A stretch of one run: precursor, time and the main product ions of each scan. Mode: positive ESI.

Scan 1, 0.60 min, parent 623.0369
peak_mz    I(rel)
269.941    4
289.942    5
331.954    10
351.961    5
353.954    4
393.973    13
413.976    11
415.971    8
455.988    15
457.983    5
475.992    13
477.990    32
540.007    89
541.006    8
558.016    25
623.034    100

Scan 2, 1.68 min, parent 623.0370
peak_mz    I(rel)
125.991    4
289.940    4
331.951    7
333.950    6
351.959    9
353.957    5
371.967    6
393.969    13
413.982    9
415.969    15
455.988    14
457.982    8
475.995    20
477.988    36
540.005    94
541.009    13
558.014    25
623.032    100

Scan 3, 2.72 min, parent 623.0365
peak_mz    I(rel)
331.954    6
353.950    4
393.973    18
413.975    9
415.978    11
455.985    13
457.979    6
475.999    12
477.992    23
478.982    4
540.005    78
541.008    13
558.018    20
623.032    100

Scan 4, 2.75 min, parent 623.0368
peak_mz    I(rel)
289.944    6
311.947    3
331.957    6
333.948    4
373.960    3
393.970    13
413.978    8
415.976    10
455.986    12
457.986    7
475.995    14
477.991    24
519.997    3
540.006    76
541.014    10
558.016    26
559.019    5
623.033    100

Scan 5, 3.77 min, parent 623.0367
peak_mz    I(rel)
125.991    4
289.942    4
331.958    6
351.959    7
393.971    18
413.979    8
415.976    11
455.988    13
475.995    19
477.988    31
540.005    78
541.011    8
558.021    18
623.032    100

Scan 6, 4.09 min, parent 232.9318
peak_mz    I(rel)
56.965     21
58.960     12
84.960     100
112.922    11
112.990    21
114.917    13
118.942    9
123.014    10
130.933    26
131.003    15
139.006    12
140.918    10
145.014    9
149.012    9
158.925    12
194.951    10
212.919    17
230.931    11

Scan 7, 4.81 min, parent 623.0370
peak_mz    I(rel)
287.947    5
331.956    6
351.957    5
353.954    7
373.955    5
393.973    14
395.964    4
413.977    14
415.972    16
455.986    19
457.987    7
475.992    19
477.990    37
478.991    5
540.008    91
541.006    9
558.017    36
623.030    100

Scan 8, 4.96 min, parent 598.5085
peak_mz    I(rel)
73.028     11
80.054     15
89.060     55
102.068    38
124.081    36
133.086    100
144.075    12
146.093    19
159.105    8
166.088    30
168.106    18
175.089    9
177.111    53
188.104    13
210.116    12
221.145    16
232.128    17
265.165    9

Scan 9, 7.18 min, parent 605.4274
peak_mz    I(rel)
151.066    5
179.904    5
605.423    100

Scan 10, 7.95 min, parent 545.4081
peak_mz    I(rel)
545.343    5
545.401    100

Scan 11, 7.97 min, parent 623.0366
peak_mz    I(rel)
351.958    4
353.952    5
373.965    3
393.972    10
395.966    4
413.980    8
415.971    10
455.989    13
457.989    5
475.998    11
477.988    19
495.997    3
540.004    74
541.003    10
558.018    18
559.029    4
623.031    100

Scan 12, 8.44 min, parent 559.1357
peak_mz    I(rel)
224.064    2
299.055    2
301.055    2
357.074    3
559.131    100

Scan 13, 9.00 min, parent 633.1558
peak_mz    I(rel)
184.892    1
223.070    1
335.149    1
355.069    2
356.069    2
359.070    1
361.023    1
633.150    100

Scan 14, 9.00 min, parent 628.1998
peak_mz    I(rel)
73.046     13
80.949     18
91.056     11
149.044    9
223.066    36
266.998    23
281.049    19
285.007    23
286.012    18
299.061    46
355.070    100
356.072    29
357.066    18
359.029    36
360.024    15
371.102    31
373.092    15
431.111    11

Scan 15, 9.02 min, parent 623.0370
peak_mz    I(rel)
193.086    5
309.954    5
331.955    16
333.948    5
351.960    5
355.070    5
391.979    8
393.968    14
413.976    10
415.973    23
455.993    17
475.995    18
477.990    37
540.005    98
541.014    6
558.018    32
559.023    5
623.030    100

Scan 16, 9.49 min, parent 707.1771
peak_mz    I(rel)
80.949     5
357.065    9
707.170    100

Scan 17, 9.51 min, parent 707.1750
peak_mz    I(rel)
216.920    1
223.065    2
284.815    2
299.060    1
301.069    1
352.812    1
355.067    2
356.079    2
357.070    3
358.063    1
361.023    1
373.106    2
429.088    1
431.083    2
707.168    100

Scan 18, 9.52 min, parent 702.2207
peak_mz    I(rel)
223.066    31
224.063    14
225.039    24
281.050    27
285.009    23
299.065    30
341.017    18
355.070    100
356.071    31
357.067    30
359.027    40
361.028    29
371.096    24
372.106    18
373.098    26
429.091    43
430.089    33
445.123    17

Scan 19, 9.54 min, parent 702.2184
peak_mz    I(rel)
223.061    35
242.851    24
281.052    32
285.010    49
297.084    29
299.062    62
341.014    16
342.785    16
355.069    100
356.078    60
357.077    19
360.029    16
371.097    24
372.104    21
429.089    55
439.141    19
445.114    19
559.132    19

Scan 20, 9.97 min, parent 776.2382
peak_mz    I(rel)
149.046    9
223.066    19
224.063    11
281.048    17
285.008    8
297.086    11
299.063    40
355.069    100
356.073    42
357.069    20
359.028    41
371.101    48
372.105    10
373.096    14
429.087    22
430.090    14
431.083    16
503.115    12

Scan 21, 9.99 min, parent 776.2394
peak_mz    I(rel)
223.064    38
224.065    10
281.051    19
285.013    11
299.064    40
300.057    9
355.072    100
356.070    18
357.066    10
359.028    25
360.030    11
371.100    25
372.101    12
373.084    8
415.038    7
429.092    22
431.089    8
445.116    12

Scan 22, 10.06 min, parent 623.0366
peak_mz    I(rel)
291.938    5
331.955    8
351.964    7
391.981    5
393.970    18
413.974    8
415.973    17
455.986    19
457.977    5
475.993    19
477.991    35
495.998    5
540.006    91
541.015    10
542.008    5
558.014    25
559.015    5
623.032    100

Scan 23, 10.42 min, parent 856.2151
peak_mz    I(rel)
299.063    9
300.062    10
301.058    9
355.070    33
356.067    30
357.067    42
358.070    11
359.026    9
361.028    15
371.104    14
372.101    13
373.100    27
374.093    10
429.090    12
430.088    15
431.087    11
447.121    14
856.206    100

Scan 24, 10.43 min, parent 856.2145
peak_mz    I(rel)
224.067    7
299.062    13
300.067    7
301.058    12
355.067    38
356.069    22
357.065    15
358.069    12
361.026    10
371.101    21
372.103    13
373.099    14
374.097    10
429.083    9
430.090    10
431.090    10
448.114    10
856.204    100

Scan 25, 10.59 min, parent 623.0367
peak_mz    I(rel)
254.928    7
269.937    4
331.951    6
351.958    8
393.969    10
395.963    5
413.972    7
415.974    12
455.990    12
458.988    5
475.993    10
477.989    29
540.006    100
541.009    10
542.030    5
558.020    24
559.027    8
623.035    85

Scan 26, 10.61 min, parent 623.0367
peak_mz    I(rel)
212.913    6
235.102    7
287.949    12
331.957    9
351.964    8
353.959    8
393.970    23
411.982    6
413.974    11
415.971    17
455.991    21
457.983    9
475.997    17
477.988    36
540.006    97
558.016    26
559.017    9
623.034    100

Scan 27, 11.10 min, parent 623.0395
peak_mz    I(rel)
80.947     14
90.978     18
158.964    18
206.974    11
216.924    25
226.947    16
235.127    12
267.120    17
271.113    12
293.135    11
295.137    12
312.304    15
415.975    24
477.987    25
540.002    86
558.017    27
621.289    13
623.032    100

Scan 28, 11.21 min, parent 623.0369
peak_mz    I(rel)
90.976     9
148.983    14
156.986    11
184.890    15
216.915    14
226.954    9
263.125    11
331.950    10
363.164    10
393.975    12
413.967    13
477.011    13
477.994    33
519.253    10
540.005    57
563.287    10
621.513    13
623.031    100

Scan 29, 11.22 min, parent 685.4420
peak_mz    I(rel)
685.437    100

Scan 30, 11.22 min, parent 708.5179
peak_mz    I(rel)
123.043    8
158.961    5
200.953    7
251.123    6
253.140    6
295.155    6
351.176    7
437.197    6
469.017    6
495.267    42
496.267    15
551.329    49
552.334    12
607.391    100
608.397    13
609.399    10
663.454    63
664.457    34

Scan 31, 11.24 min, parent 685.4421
peak_mz    I(rel)
685.437    100

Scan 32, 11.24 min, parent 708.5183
peak_mz    I(rel)
158.960    5
226.949    5
306.892    3
315.202    4
439.213    10
440.215    5
495.266    45
496.268    8
551.330    88
552.331    29
553.338    8
607.392    98
608.394    32
609.403    14
663.453    100
664.460    42
665.461    8
708.511    6

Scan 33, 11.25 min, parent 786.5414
peak_mz    I(rel)
90.977     4
122.096    42
124.087    100
125.092    9
158.961    4
163.072    5
201.050    4
226.952    8
402.964    4
495.273    10
496.270    10
551.328    20
552.333    10
607.390    19
608.396    22
609.403    7
663.457    23
665.487    4

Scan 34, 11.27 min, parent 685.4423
peak_mz    I(rel)
685.436    100

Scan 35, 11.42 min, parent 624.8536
peak_mz    I(rel)
123.043    5
181.084    4
200.957    3
216.925    4
218.921    3
226.951    11
243.946    3
251.121    3
252.961    3
265.099    3
304.980    4
477.984    3
559.126    3
622.031    100
623.034    13
623.280    5
623.315    6

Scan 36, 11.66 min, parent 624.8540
peak_mz    I(rel)
123.042    3
216.922    6
218.923    5
226.953    15
237.103    3
284.962    4
289.100    3
305.171    3
353.055    3
420.882    3
584.975    3
621.119    3
622.028    100
622.544    3
623.034    21
623.157    3
623.325    6

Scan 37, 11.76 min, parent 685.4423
peak_mz    I(rel)
60.045     2
90.975     4
158.963    7
175.034    3
197.077    2
216.924    7
218.921    2
226.952    8
243.940    3
293.137    3
305.139    2
329.111    2
369.195    2
381.190    2
424.987    2
547.289    2
683.622    3
685.437    100

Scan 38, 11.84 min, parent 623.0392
peak_mz    I(rel)
64.976     24
90.976     10
123.041    22
158.964    16
216.922    46
218.921    12
226.946    20
295.165    12
327.142    10
337.164    12
352.897    28
418.959    12
486.971    10
540.008    12
623.034    100

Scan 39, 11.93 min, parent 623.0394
peak_mz    I(rel)
158.964    11
216.920    28
226.950    73
277.155    11
350.934    11
352.898    14
353.034    13
420.884    18
432.009    11
467.059    9
478.003    10
540.007    11
554.959    9
557.298    13
620.406    12
620.599    10
621.413    10
623.032    100

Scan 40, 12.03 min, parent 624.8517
peak_mz    I(rel)
90.975     5
156.987    5
184.892    3
200.950    4
216.923    10
218.922    8
226.953    14
266.157    2
325.160    3
351.960    2
394.966    3
395.966    2
477.996    4
540.013    8
558.016    3
622.028    100
623.034    16

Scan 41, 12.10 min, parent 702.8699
peak_mz    I(rel)
90.976     15
158.962    9
216.926    11
226.950    100
292.956    6
294.940    7
310.826    5
362.926    20
430.915    6
450.977    5

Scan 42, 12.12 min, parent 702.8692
peak_mz    I(rel)
90.974     3
158.964    17
226.952    100
227.957    3
294.943    4
362.924    21
430.835    3
430.911    10
564.989    2

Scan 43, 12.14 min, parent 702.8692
peak_mz    I(rel)
90.976     5
158.964    14
226.951    100
227.954    4
228.954    2
294.939    8
362.926    26
363.935    2
430.914    11
498.903    3

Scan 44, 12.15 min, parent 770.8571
peak_mz    I(rel)
90.977     3
158.965    15
226.951    100
227.957    3
294.938    10
362.925    39
363.932    4
430.914    34
431.919    2
498.901    9
566.881    5

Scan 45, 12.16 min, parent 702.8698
peak_mz    I(rel)
90.974     5
158.965    21
226.951    100
227.957    3
294.940    5
362.927    22
430.912    5

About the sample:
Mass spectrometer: maXis
Study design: Untargeted metabolomics of human fecal samples from people with inflammatory bowel disease (Crohn's disease, ulcerative colitis) and healthy people, to relate metabolite profiles to disease group and severity. Runs include extraction blanks, no-injection blanks and standard mixes.
Run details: run type: blank
Project: IBD Severity Part 2 Human Samples
Tags: Human, IBD, Fecal, Serum
